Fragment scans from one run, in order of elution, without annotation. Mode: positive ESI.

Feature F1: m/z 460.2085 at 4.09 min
Mz=460.2078, RelativeIntensity=1.00 / Mz=458.2827, RelativeIntensity=0.06 / Mz=432.2154, RelativeIntensity=0.07 / Mz=414.2038, RelativeIntensity=0.04 /
Mz=399.2089, RelativeIntensity=0.04 / Mz=387.1711, RelativeIntensity=0.04 / Mz=375.1786, RelativeIntensity=0.18 / Mz=357.1660, RelativeIntensity=0.10 /
Mz=311.1541, RelativeIntensity=0.04 / Mz=285.1837, RelativeIntensity=0.05 / Mz=157.0800, RelativeIntensity=0.04 / Mz=147.0936, RelativeIntensity=0.05 /
Mz=140.0426, RelativeIntensity=0.08 / Mz=125.0537, RelativeIntensity=0.06

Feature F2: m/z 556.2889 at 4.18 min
Mz=556.2881, RelativeIntensity=0.61 / Mz=387.1552, RelativeIntensity=0.20 / Mz=386.1518, RelativeIntensity=0.87 / Mz=341.1487, RelativeIntensity=0.10 /
Mz=340.1436, RelativeIntensity=0.43 / Mz=325.1201, RelativeIntensity=0.19 / Mz=318.2086, RelativeIntensity=0.09 / Mz=238.0544, RelativeIntensity=0.28 /
Mz=192.0455, RelativeIntensity=0.76 / Mz=177.0573, RelativeIntensity=0.11 / Mz=165.0684, RelativeIntensity=0.10 / Mz=165.0316, RelativeIntensity=0.54 /
Mz=150.0752, RelativeIntensity=0.12 / Mz=149.0715, RelativeIntensity=1.00

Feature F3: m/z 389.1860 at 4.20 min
Mz=389.1852, RelativeIntensity=1.00 / Mz=387.2060, RelativeIntensity=0.12 / Mz=373.1381, RelativeIntensity=0.01 / Mz=371.1710, RelativeIntensity=0.02 /
Mz=355.1792, RelativeIntensity=0.02 / Mz=260.1187, RelativeIntensity=0.01 / Mz=218.0739, RelativeIntensity=0.01 / Mz=171.0948, RelativeIntensity=0.01 /
Mz=169.0777, RelativeIntensity=0.01 / Mz=157.0785, RelativeIntensity=0.01 / Mz=152.0461, RelativeIntensity=0.02 / Mz=147.0879, RelativeIntensity=0.01 /
Mz=133.0767, RelativeIntensity=0.02 / Mz=105.0412, RelativeIntensity=0.01

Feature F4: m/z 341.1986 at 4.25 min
Mz=341.1974, RelativeIntensity=1.00 / Mz=339.1791, RelativeIntensity=0.22 / Mz=187.1265, RelativeIntensity=0.06 / Mz=167.1303, RelativeIntensity=0.08 /
Mz=157.0793, RelativeIntensity=0.13 / Mz=147.0610, RelativeIntensity=0.06 / Mz=145.0763, RelativeIntensity=0.13 / Mz=143.0586, RelativeIntensity=0.12 /
Mz=133.0743, RelativeIntensity=0.06 / Mz=131.0585, RelativeIntensity=0.08 / Mz=121.0753, RelativeIntensity=0.10 / Mz=119.0556, RelativeIntensity=0.07 /
Mz=105.0398, RelativeIntensity=0.11 / Mz=91.0228, RelativeIntensity=0.08

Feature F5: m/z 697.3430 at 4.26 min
Mz=697.3423, RelativeIntensity=1.00 / Mz=695.3236, RelativeIntensity=0.01 / Mz=536.2881, RelativeIntensity=0.03 / Mz=535.2861, RelativeIntensity=0.10 /
Mz=401.2206, RelativeIntensity=0.02 / Mz=399.2081, RelativeIntensity=0.03 / Mz=397.1944, RelativeIntensity=0.01 / Mz=385.1915, RelativeIntensity=0.01 /
Mz=383.2141, RelativeIntensity=0.01 / Mz=365.0955, RelativeIntensity=0.01 / Mz=357.1472, RelativeIntensity=0.03 / Mz=347.0858, RelativeIntensity=0.01 /
Mz=276.1187, RelativeIntensity=0.01 / Mz=184.0519, RelativeIntensity=0.01

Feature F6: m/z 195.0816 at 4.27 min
Mz=167.0453, RelativeIntensity=0.09 / Mz=149.0376, RelativeIntensity=0.17 / Mz=139.0152, RelativeIntensity=0.08 / Mz=135.0181, RelativeIntensity=0.16 /
Mz=122.0021, RelativeIntensity=0.05 / Mz=121.0000, RelativeIntensity=1.00 / Mz=107.0193, RelativeIntensity=0.04 / Mz=95.0180, RelativeIntensity=0.56 /
Mz=77.0047, RelativeIntensity=0.10 / Mz=65.0010, RelativeIntensity=0.07

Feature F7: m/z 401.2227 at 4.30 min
Mz=401.2235, RelativeIntensity=1.00 / Mz=399.2065, RelativeIntensity=0.07 / Mz=384.2146, RelativeIntensity=0.05 / Mz=383.2117, RelativeIntensity=0.23 /
Mz=343.1423, RelativeIntensity=0.05 / Mz=341.1971, RelativeIntensity=0.13 / Mz=339.1836, RelativeIntensity=0.07 / Mz=324.1866, RelativeIntensity=0.03 /
Mz=323.1874, RelativeIntensity=0.15 / Mz=199.1286, RelativeIntensity=0.02 / Mz=197.1154, RelativeIntensity=0.03 / Mz=171.0942, RelativeIntensity=0.03 /
Mz=159.0931, RelativeIntensity=0.03 / Mz=133.0738, RelativeIntensity=0.02

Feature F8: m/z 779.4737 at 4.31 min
Mz=415.2047, RelativeIntensity=0.05 / Mz=403.2360, RelativeIntensity=0.05 / Mz=402.2269, RelativeIntensity=0.26 / Mz=401.2229, RelativeIntensity=1.00 /
Mz=400.2093, RelativeIntensity=0.05 / Mz=399.2076, RelativeIntensity=0.13 / Mz=389.1855, RelativeIntensity=0.12 / Mz=373.1880, RelativeIntensity=0.04 /
Mz=339.1834, RelativeIntensity=0.05

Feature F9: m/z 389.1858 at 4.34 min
Mz=389.1866, RelativeIntensity=1.00 / Mz=387.2082, RelativeIntensity=0.27 / Mz=361.1885, RelativeIntensity=0.04 / Mz=355.1806, RelativeIntensity=0.07 /
Mz=353.1711, RelativeIntensity=0.05 / Mz=341.1649, RelativeIntensity=0.12 / Mz=327.1830, RelativeIntensity=0.05 / Mz=313.1635, RelativeIntensity=0.07 /
Mz=201.0344, RelativeIntensity=0.04 / Mz=183.0914, RelativeIntensity=0.05 / Mz=149.1088, RelativeIntensity=0.04 / Mz=145.0763, RelativeIntensity=0.05 /
Mz=105.0399, RelativeIntensity=0.04 / Mz=93.0380, RelativeIntensity=0.05

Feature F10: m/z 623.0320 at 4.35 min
Mz=623.0316, RelativeIntensity=1.00 / Mz=558.0147, RelativeIntensity=0.28 / Mz=541.0052, RelativeIntensity=0.09 / Mz=540.0039, RelativeIntensity=0.82 /
Mz=477.9854, RelativeIntensity=0.32 / Mz=475.9890, RelativeIntensity=0.18 / Mz=457.9799, RelativeIntensity=0.05 / Mz=455.9838, RelativeIntensity=0.15 /
Mz=415.9659, RelativeIntensity=0.09 / Mz=413.9704, RelativeIntensity=0.10 / Mz=393.9631, RelativeIntensity=0.18 / Mz=351.9506, RelativeIntensity=0.06 /
Mz=331.9433, RelativeIntensity=0.09 / Mz=289.9301, RelativeIntensity=0.06

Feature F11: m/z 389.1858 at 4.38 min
Mz=389.1855, RelativeIntensity=1.00 / Mz=387.2057, RelativeIntensity=0.12 / Mz=387.1709, RelativeIntensity=0.06 / Mz=361.1927, RelativeIntensity=0.03 /
Mz=356.1799, RelativeIntensity=0.03 / Mz=355.1809, RelativeIntensity=0.05 / Mz=345.1916, RelativeIntensity=0.04 / Mz=343.1872, RelativeIntensity=0.02 /
Mz=342.1658, RelativeIntensity=0.03 / Mz=341.1617, RelativeIntensity=0.13 / Mz=327.1817, RelativeIntensity=0.03 / Mz=219.0457, RelativeIntensity=0.04 /
Mz=175.0539, RelativeIntensity=0.02 / Mz=93.0375, RelativeIntensity=0.02

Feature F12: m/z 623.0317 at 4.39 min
Mz=623.0311, RelativeIntensity=1.00 / Mz=558.0145, RelativeIntensity=0.25 / Mz=541.0063, RelativeIntensity=0.07 / Mz=540.0042, RelativeIntensity=0.75 /
Mz=477.9861, RelativeIntensity=0.29 / Mz=475.9910, RelativeIntensity=0.16 / Mz=457.9788, RelativeIntensity=0.05 / Mz=455.9825, RelativeIntensity=0.14 /
Mz=415.9662, RelativeIntensity=0.11 / Mz=413.9710, RelativeIntensity=0.10 / Mz=393.9633, RelativeIntensity=0.14 / Mz=351.9512, RelativeIntensity=0.06 /
Mz=331.9424, RelativeIntensity=0.08 / Mz=289.9305, RelativeIntensity=0.04

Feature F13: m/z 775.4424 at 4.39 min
Mz=403.2381, RelativeIntensity=0.05 / Mz=401.2185, RelativeIntensity=0.07 / Mz=400.2103, RelativeIntensity=0.26 / Mz=399.2078, RelativeIntensity=1.00 /
Mz=381.1947, RelativeIntensity=0.07 / Mz=340.1871, RelativeIntensity=0.05 / Mz=339.1838, RelativeIntensity=0.19 / Mz=321.1706, RelativeIntensity=0.05

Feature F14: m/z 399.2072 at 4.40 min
Mz=399.2069, RelativeIntensity=0.49 / Mz=381.1962, RelativeIntensity=0.07 / Mz=341.1951, RelativeIntensity=0.04 / Mz=340.1855, RelativeIntensity=0.16 /
Mz=339.1830, RelativeIntensity=1.00 / Mz=321.1708, RelativeIntensity=0.05

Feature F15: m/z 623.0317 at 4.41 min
Mz=623.0314, RelativeIntensity=1.00 / Mz=558.0155, RelativeIntensity=0.24 / Mz=541.0076, RelativeIntensity=0.09 / Mz=540.0042, RelativeIntensity=0.78 /
Mz=477.9850, RelativeIntensity=0.30 / Mz=475.9897, RelativeIntensity=0.15 / Mz=457.9802, RelativeIntensity=0.05 / Mz=455.9824, RelativeIntensity=0.15 /
Mz=415.9657, RelativeIntensity=0.09 / Mz=413.9708, RelativeIntensity=0.11 / Mz=393.9633, RelativeIntensity=0.17 / Mz=351.9510, RelativeIntensity=0.07 /
Mz=331.9427, RelativeIntensity=0.09 / Mz=289.9311, RelativeIntensity=0.04

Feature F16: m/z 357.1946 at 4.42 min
Mz=357.1931, RelativeIntensity=0.18 / Mz=355.1785, RelativeIntensity=1.00 / Mz=261.0940, RelativeIntensity=0.14 / Mz=197.1117, RelativeIntensity=0.08 /
Mz=183.0952, RelativeIntensity=0.07 / Mz=169.0788, RelativeIntensity=0.08 / Mz=159.0932, RelativeIntensity=0.10 / Mz=157.0776, RelativeIntensity=0.07 /
Mz=147.0923, RelativeIntensity=0.05 / Mz=145.0750, RelativeIntensity=0.07 / Mz=133.0737, RelativeIntensity=0.06 / Mz=131.0599, RelativeIntensity=0.08 /
Mz=119.0582, RelativeIntensity=0.06 / Mz=105.0405, RelativeIntensity=0.08

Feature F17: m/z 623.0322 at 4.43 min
Mz=623.0320, RelativeIntensity=1.00 / Mz=558.0158, RelativeIntensity=0.23 / Mz=541.0062, RelativeIntensity=0.10 / Mz=540.0037, RelativeIntensity=0.80 /
Mz=477.9852, RelativeIntensity=0.28 / Mz=475.9894, RelativeIntensity=0.16 / Mz=455.9820, RelativeIntensity=0.15 / Mz=415.9664, RelativeIntensity=0.09 /
Mz=413.9707, RelativeIntensity=0.09 / Mz=393.9638, RelativeIntensity=0.15 / Mz=353.9472, RelativeIntensity=0.04 / Mz=351.9501, RelativeIntensity=0.06 /
Mz=331.9441, RelativeIntensity=0.07 / Mz=289.9301, RelativeIntensity=0.04

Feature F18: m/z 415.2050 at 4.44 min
Mz=135.0533, RelativeIntensity=0.12 / Mz=120.0606, RelativeIntensity=0.12 / Mz=119.0574, RelativeIntensity=1.00 / Mz=107.0561, RelativeIntensity=0.09

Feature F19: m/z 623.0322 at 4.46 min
Mz=623.0319, RelativeIntensity=1.00 / Mz=558.0154, RelativeIntensity=0.28 / Mz=541.0074, RelativeIntensity=0.09 / Mz=540.0040, RelativeIntensity=0.84 /
Mz=477.9850, RelativeIntensity=0.31 / Mz=475.9890, RelativeIntensity=0.18 / Mz=457.9813, RelativeIntensity=0.05 / Mz=455.9820, RelativeIntensity=0.16 /
Mz=415.9659, RelativeIntensity=0.13 / Mz=413.9713, RelativeIntensity=0.12 / Mz=393.9630, RelativeIntensity=0.18 / Mz=351.9520, RelativeIntensity=0.07 /
Mz=331.9436, RelativeIntensity=0.10 / Mz=289.9304, RelativeIntensity=0.05

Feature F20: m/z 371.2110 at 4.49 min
Mz=371.2112, RelativeIntensity=1.00 / Mz=369.1946, RelativeIntensity=0.19 / Mz=268.1592, RelativeIntensity=0.03 / Mz=253.1767, RelativeIntensity=0.03 /
Mz=216.0897, RelativeIntensity=0.03 / Mz=165.0001, RelativeIntensity=0.03 / Mz=145.0802, RelativeIntensity=0.03 / Mz=131.0575, RelativeIntensity=0.06 /
Mz=121.0734, RelativeIntensity=0.04 / Mz=119.0601, RelativeIntensity=0.03 / Mz=109.0373, RelativeIntensity=0.03 / Mz=105.0391, RelativeIntensity=0.04 /
Mz=100.9395, RelativeIntensity=0.06 / Mz=84.9943, RelativeIntensity=0.09

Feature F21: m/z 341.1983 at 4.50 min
Mz=341.1963, RelativeIntensity=1.00 / Mz=339.1839, RelativeIntensity=0.52 / Mz=283.1894, RelativeIntensity=0.13 / Mz=171.0950, RelativeIntensity=0.13 /
Mz=159.0940, RelativeIntensity=0.10 / Mz=157.0761, RelativeIntensity=0.13 / Mz=147.0948, RelativeIntensity=0.17 / Mz=145.0741, RelativeIntensity=0.13 /
Mz=143.0615, RelativeIntensity=0.13 / Mz=138.0307, RelativeIntensity=0.09 / Mz=135.0537, RelativeIntensity=0.10 / Mz=131.0597, RelativeIntensity=0.11 /
Mz=129.0408, RelativeIntensity=0.11 / Mz=121.0727, RelativeIntensity=0.11

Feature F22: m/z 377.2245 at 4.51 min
Mz=339.1815, RelativeIntensity=0.16 / Mz=317.1989, RelativeIntensity=0.26 / Mz=299.1884, RelativeIntensity=1.00 / Mz=219.1195, RelativeIntensity=0.17 /
Mz=213.1091, RelativeIntensity=0.28 / Mz=185.1121, RelativeIntensity=0.32 / Mz=171.0938, RelativeIntensity=0.19 / Mz=161.0726, RelativeIntensity=0.20 /
Mz=159.0928, RelativeIntensity=0.19 / Mz=157.0774, RelativeIntensity=0.16 / Mz=143.0592, RelativeIntensity=0.18 / Mz=121.0724, RelativeIntensity=0.31 /
Mz=119.0576, RelativeIntensity=0.21 / Mz=105.0394, RelativeIntensity=0.18

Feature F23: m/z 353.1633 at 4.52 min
Mz=353.1623, RelativeIntensity=1.00 / Mz=331.9421, RelativeIntensity=0.08 / Mz=270.9061, RelativeIntensity=0.08 / Mz=183.0974, RelativeIntensity=0.08 /
Mz=173.0724, RelativeIntensity=0.12 / Mz=165.0684, RelativeIntensity=0.17 / Mz=157.0780, RelativeIntensity=0.12 / Mz=149.0697, RelativeIntensity=0.09 /
Mz=143.0588, RelativeIntensity=0.15 / Mz=135.0896, RelativeIntensity=0.09 / Mz=121.0730, RelativeIntensity=0.15 / Mz=119.0572, RelativeIntensity=0.08 /
Mz=95.0180, RelativeIntensity=0.12 / Mz=93.0371, RelativeIntensity=0.09

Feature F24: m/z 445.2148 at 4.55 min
Mz=445.2155, RelativeIntensity=0.50 / Mz=443.2431, RelativeIntensity=0.05 / Mz=393.1929, RelativeIntensity=0.06 / Mz=387.2031, RelativeIntensity=0.11 /
Mz=386.1967, RelativeIntensity=0.12 / Mz=385.1901, RelativeIntensity=1.00 / Mz=383.2128, RelativeIntensity=0.06 / Mz=375.1768, RelativeIntensity=0.08 /
Mz=357.1640, RelativeIntensity=0.08 / Mz=341.1900, RelativeIntensity=0.04 / Mz=331.1812, RelativeIntensity=0.05 / Mz=305.1297, RelativeIntensity=0.06 /
Mz=135.0899, RelativeIntensity=0.04 / Mz=121.0715, RelativeIntensity=0.05

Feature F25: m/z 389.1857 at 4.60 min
Mz=389.1853, RelativeIntensity=1.00 / Mz=387.2383, RelativeIntensity=0.12 / Mz=387.2077, RelativeIntensity=0.17 / Mz=387.1722, RelativeIntensity=0.10 /
Mz=371.1724, RelativeIntensity=0.19 / Mz=369.1937, RelativeIntensity=0.10 / Mz=342.2030, RelativeIntensity=0.15 / Mz=341.1987, RelativeIntensity=0.76 /
Mz=327.1833, RelativeIntensity=0.22 / Mz=283.1551, RelativeIntensity=0.09 / Mz=235.1126, RelativeIntensity=0.17 / Mz=219.0816, RelativeIntensity=0.11 /
Mz=133.0766, RelativeIntensity=0.08 / Mz=131.0567, RelativeIntensity=0.13

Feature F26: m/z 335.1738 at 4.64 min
Mz=335.1716, RelativeIntensity=0.42 / Mz=317.1612, RelativeIntensity=1.00 / Mz=285.1362, RelativeIntensity=0.13 / Mz=205.0674, RelativeIntensity=0.47 /
Mz=191.0503, RelativeIntensity=0.14 / Mz=167.0477, RelativeIntensity=0.50 / Mz=165.0301, RelativeIntensity=0.12 / Mz=161.0732, RelativeIntensity=0.13 /
Mz=159.0940, RelativeIntensity=0.16 / Mz=151.0512, RelativeIntensity=0.14 / Mz=135.0542, RelativeIntensity=0.16 / Mz=119.0554, RelativeIntensity=0.14 /
Mz=109.0692, RelativeIntensity=0.15 / Mz=81.0363, RelativeIntensity=0.14

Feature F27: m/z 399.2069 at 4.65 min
Mz=399.2070, RelativeIntensity=1.00 / Mz=397.1896, RelativeIntensity=0.04 / Mz=342.1992, RelativeIntensity=0.05 / Mz=341.1970, RelativeIntensity=0.25 /
Mz=340.1856, RelativeIntensity=0.14 / Mz=339.1828, RelativeIntensity=0.79 / Mz=185.1122, RelativeIntensity=0.03 / Mz=145.0765, RelativeIntensity=0.03 /
Mz=135.0899, RelativeIntensity=0.04 / Mz=119.0586, RelativeIntensity=0.04 / Mz=105.0389, RelativeIntensity=0.03

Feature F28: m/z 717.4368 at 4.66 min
Mz=675.3939, RelativeIntensity=0.05 / Mz=403.1718, RelativeIntensity=0.10 / Mz=401.2197, RelativeIntensity=0.06 / Mz=400.2109, RelativeIntensity=0.15 /
Mz=399.2070, RelativeIntensity=0.64 / Mz=397.1917, RelativeIntensity=0.07 / Mz=393.1879, RelativeIntensity=0.08 / Mz=375.1765, RelativeIntensity=0.08 /
Mz=357.1641, RelativeIntensity=0.08 / Mz=342.2018, RelativeIntensity=0.22 / Mz=341.1989, RelativeIntensity=1.00 / Mz=340.1870, RelativeIntensity=0.04 /
Mz=339.1825, RelativeIntensity=0.20 / Mz=331.1837, RelativeIntensity=0.04

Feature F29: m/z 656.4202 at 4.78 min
Mz=342.2023, RelativeIntensity=0.17 / Mz=341.1992, RelativeIntensity=1.00 / Mz=339.1834, RelativeIntensity=0.13

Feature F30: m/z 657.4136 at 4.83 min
Mz=357.1947, RelativeIntensity=0.16 / Mz=342.2023, RelativeIntensity=0.21 / Mz=341.1989, RelativeIntensity=1.00 / Mz=340.1867, RelativeIntensity=0.19 /
Mz=339.1833, RelativeIntensity=0.89

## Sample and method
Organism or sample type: Sarcophyton glaucum
MS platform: maXis
Preparation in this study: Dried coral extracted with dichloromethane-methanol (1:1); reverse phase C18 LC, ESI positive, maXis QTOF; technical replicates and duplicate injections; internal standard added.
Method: C18 reverse phase, ESI positive, maXis
Setting: KB Channel
Material: soft coral crude extract
Strain: S. glaucum clade F
Extract: dichloromethane-methanol (1:1)
Latitude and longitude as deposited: 7.31 N, 134.52 E
Dataset: Sarcophyton coral samples from Palau
Accession: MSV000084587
